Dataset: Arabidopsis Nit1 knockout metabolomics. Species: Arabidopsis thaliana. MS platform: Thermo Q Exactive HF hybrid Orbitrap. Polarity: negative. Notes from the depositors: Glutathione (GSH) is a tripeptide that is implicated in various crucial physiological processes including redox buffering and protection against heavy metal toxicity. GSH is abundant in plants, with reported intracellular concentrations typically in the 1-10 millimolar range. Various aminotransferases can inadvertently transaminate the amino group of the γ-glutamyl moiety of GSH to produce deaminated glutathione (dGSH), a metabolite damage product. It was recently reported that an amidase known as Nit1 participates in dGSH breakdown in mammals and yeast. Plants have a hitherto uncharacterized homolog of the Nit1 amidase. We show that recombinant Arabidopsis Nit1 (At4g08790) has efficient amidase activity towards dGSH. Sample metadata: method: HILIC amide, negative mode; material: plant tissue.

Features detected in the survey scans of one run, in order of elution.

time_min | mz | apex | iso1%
6.07 | 129.018 | 2.1e6 | -
6.07 | 439.161 | 1.9e6 | 26
6.07 | 369.083 | 1.0e6 | 21
6.07 | 133.050 | 9.6e5 | -
6.07 | 111.008 | 5.6e5 | -
6.07 | 121.028 | 4.7e5 | -
6.07 | 535.146 | 4.7e5 | 25
6.07 | 293.070 | 3.8e5 | 12
6.07 | 139.998 | 3.5e5 | -
6.07 | 165.076 | 2.7e5 | -
6.07 | 185.031 | 2.7e5 | -
6.07 | 117.018 | 2.6e5 | -
6.08 | 181.017 | 3.2e5 | -
6.08 | 323.089 | 1.5e6 | 15
6.09 | 91.002 | 1.9e6 | -
6.09 | 139.998 | 8.4e5 | 6
6.09 | 188.035 | 2.5e5 | -
6.11 | 228.993 | 2.1e6 | -
6.11 | 100.932 | 6.2e5 | -
6.11 | 353.172 | 5.2e5 | 18
6.11 | 463.173 | 5.1e5 | 30
6.11 | 361.114 | 5.0e5 | 17
6.11 | 469.139 | 4.5e5 | 18
6.11 | 416.121 | 4.1e5 | 22
6.11 | 161.008 | 4.0e5 | -
6.11 | 633.169 | 2.6e5 | -
6.11 | 179.038 | 2.5e5 | -
6.12 | 659.124 | 1.1e6 | 28
6.12 | 111.008 | 5.9e5 | -
6.12 | 267.074 | 5.5e5 | 11
6.12 | 175.024 | 3.3e5 | -
6.12 | 418.085 | 1.2e6 | 14
6.12 | 463.049 | 6.8e5 | 18
6.12 | 85.028 | 3.2e5 | -
6.13 | 212.075 | 3.6e6 | 10
6.13 | 241.899 | 3.7e5 | -
6.13 | 217.130 | 2.9e5 | -
6.13 | 214.880 | 2.7e5 | -
6.15 | 112.984 | 3.5e5 | -
6.16 | 99.008 | 1.4e6 | 4
6.16 | 111.008 | 7.3e5 | 6
6.16 | 89.023 | 5.0e5 | -
6.16 | 356.084 | 4.8e5 | 15
6.16 | 132.867 | 4.4e5 | -
6.16 | 473.203 | 2.5e5 | 19
6.16 | 236.005 | 2.7e6 | 7
6.16 | 341.124 | 2.7e6 | 20
6.16 | 173.008 | 2.4e6 | 7
6.16 | 142.998 | 1.8e6 | 6
6.16 | 133.050 | 1.4e6 | 6
6.16 | 345.109 | 1.0e6 | 18
6.16 | 325.078 | 5.6e5 | 10
6.16 | 549.086 | 5.6e5 | 28
6.16 | 112.987 | 5.1e5 | -
6.16 | 124.983 | 5.0e5 | -
6.16 | 184.032 | 3.5e5 | -
6.16 | 306.077 | 3.3e5 | -
6.16 | 242.052 | 3.2e5 | -
6.16 | 242.015 | 3.0e5 | -
6.16 | 347.026 | 2.8e5 | 13
6.16 | 610.200 | 2.7e5 | 63
6.16 | 146.965 | 2.6e5 | -
6.17 | 500.157 | 2.1e6 | 27
6.17 | 495.075 | 8.0e5 | 20
6.17 | 446.116 | 8.0e5 | 18
6.17 | 145.013 | 4.2e5 | -
6.17 | 85.028 | 3.3e5 | -
6.18 | 89.023 | 5.0e5 | -
6.18 | 481.174 | 4.1e5 | 25
6.19 | 355.104 | 5.8e5 | 17
6.19 | 695.214 | 4.5e5 | -
6.19 | 134.864 | 2.9e5 | -
6.19 | 187.860 | 5.4e5 | -
6.19 | 214.880 | 3.5e5 | -
6.20 | 100.932 | 9.9e5 | -
6.20 | 236.056 | 5.4e5 | -
6.20 | 339.109 | 5.1e5 | 25
6.20 | 115.920 | 2.9e5 | -
6.21 | 223.025 | 1.4e6 | -
6.21 | 217.035 | 6.6e5 | -
6.21 | 357.119 | 6.4e5 | -
6.21 | 302.052 | 2.9e5 | -
6.22 | 384.062 | 5.7e5 | -
6.22 | 375.116 | 4.4e5 | -
6.22 | 193.307 | 2.8e6 | -
6.22 | 194.793 | 2.7e6 | -
6.22 | 550.161 | 2.5e6 | -
6.22 | 81.952 | 1.2e6 | -
6.22 | 93.971 | 1.2e6 | -
6.23 | 194.795 | 1.8e6 | -
6.23 | 106.980 | 1.1e6 | -
6.23 | 136.006 | 4.8e5 | -
6.24 | 97.276 | 3.0e6 | -
6.24 | 533.146 | 2.6e6 | -
6.24 | 97.278 | 1.5e6 | -
6.24 | 80.964 | 1.2e6 | -
6.24 | 196.339 | 1.0e6 | -
6.24 | 191.798 | 8.4e5 | -
6.24 | 196.277 | 4.6e5 | -
6.25 | 190.788 | 3.1e6 | -
6.25 | 197.393 | 3.1e6 | -
6.25 | 81.951 | 3.3e5 | -
6.25 | 93.972 | 1.9e6 | -
6.25 | 197.042 | 4.4e5 | -
6.26 | 293.975 | 2.4e6 | -
6.26 | 122.975 | 1.5e6 | -
6.27 | 388.071 | 1.0e6 | -
6.28 | 562.164 | 4.4e5 | -
6.29 | 432.155 | 4.2e6 | -
6.29 | 283.104 | 4.2e6 | -
6.29 | 223.025 | 1.4e6 | -
6.29 | 368.066 | 9.6e5 | -
6.29 | 540.140 | 7.2e5 | -
6.29 | 262.037 | 5.3e5 | -
6.29 | 560.181 | 4.3e5 | -
6.29 | 115.919 | 3.9e5 | -
6.29 | 96.519 | 3.3e5 | -
6.30 | 194.099 | 3.7e6 | -
6.30 | 365.124 | 1.7e6 | -
6.30 | 374.077 | 9.3e5 | -
6.30 | 300.093 | 4.4e5 | -
6.30 | 384.061 | 4.3e5 | -
6.31 | 666.245 | 8.2e5 | -
6.31 | 133.049 | 6.8e5 | -
6.31 | 506.120 | 5.2e5 | -
6.31 | 473.203 | 3.9e5 | -
6.32 | 100.932 | 1.1e6 | -
6.32 | 231.932 | 7.8e5 | -
6.33 | 523.161 | 3.7e6 | 24
6.33 | 411.088 | 2.0e6 | -
6.33 | 427.062 | 1.2e6 | 24
6.33 | 214.880 | 6.2e5 | -
6.33 | 615.247 | 6.0e5 | 47
6.33 | 189.857 | 4.9e5 | -
6.33 | 132.867 | 4.9e5 | -
6.33 | 224.064 | 4.9e5 | -
6.33 | 242.052 | 4.2e5 | -
6.33 | 166.050 | 3.4e5 | -
6.33 | 810.304 | 3.2e5 | 31
6.33 | 278.011 | 2.9e5 | -
6.33 | 187.941 | 2.5e5 | -
6.34 | 200.056 | 4.0e5 | -
6.34 | 663.209 | 3.7e6 | 32
6.34 | 514.157 | 1.6e6 | 25
6.34 | 693.219 | 8.1e5 | 40
6.34 | 531.100 | 7.0e5 | -
6.34 | 544.168 | 6.6e5 | 20
6.34 | 71.012 | 2.7e5 | -
6.35 | 468.151 | 7.0e5 | -
6.36 | 212.075 | 3.3e6 | 10
6.38 | 666.245 | 1.7e6 | 34
6.38 | 133.050 | 1.1e6 | -
6.38 | 427.198 | 8.3e5 | 25
6.38 | 473.203 | 4.8e5 | 24
6.38 | 189.030 | 2.7e5 | -
6.38 | 139.984 | 4.6e5 | -
6.38 | 193.996 | 3.0e5 | -
6.38 | 534.183 | 3.0e5 | 29
6.38 | 471.187 | 2.9e5 | 23
6.39 | 481.060 | 5.3e5 | 22
6.39 | 682.240 | 4.8e5 | 32
6.39 | 356.102 | 3.7e5 | 16
6.39 | 668.261 | 3.4e5 | 36
6.39 | 179.055 | 3.3e5 | -
6.40 | 91.002 | 1.9e6 | 3
6.40 | 475.219 | 4.8e5 | 27
6.41 | 89.023 | 4.0e5 | -
6.41 | 353.109 | 3.2e5 | -
6.42 | 423.094 | 2.6e6 | 15
6.42 | 617.263 | 2.2e6 | 34
6.42 | 335.135 | 1.2e6 | 13
6.42 | 528.176 | 1.0e6 | 21
6.42 | 812.320 | 9.7e5 | 44
6.42 | 145.991 | 7.7e5 | -
6.42 | 396.115 | 3.9e5 | -
6.43 | 228.037 | 1.1e6 | -
6.43 | 99.044 | 6.5e5 | -
6.44 | 258.062 | 7.5e5 | 14
6.44 | 609.147 | 7.0e5 | 36
6.44 | 804.205 | 6.7e5 | 29
6.44 | 223.097 | 5.3e5 | 13
6.44 | 429.213 | 3.2e5 | 24
6.44 | 327.130 | 3.1e5 | 13
6.45 | 144.029 | 2.5e6 | 6
6.45 | 91.002 | 1.9e6 | -
6.45 | 546.177 | 1.4e6 | 26
6.45 | 351.120 | 1.3e6 | 16
6.45 | 323.135 | 3.3e5 | -
6.46 | 336.058 | 7.8e5 | 11
6.46 | 414.116 | 7.5e5 | 18
6.46 | 166.017 | 7.5e5 | 5
6.46 | 500.157 | 6.0e5 | 26
6.46 | 473.167 | 5.0e5 | 23
6.49 | 99.044 | 7.4e5 | 5
6.49 | 353.073 | 6.8e5 | 16
6.49 | 419.092 | 5.2e5 | 21
6.50 | 236.005 | 1.6e6 | -
6.50 | 129.018 | 9.6e5 | -
6.50 | 264.088 | 7.8e5 | 15
6.50 | 252.147 | 6.4e5 | 11
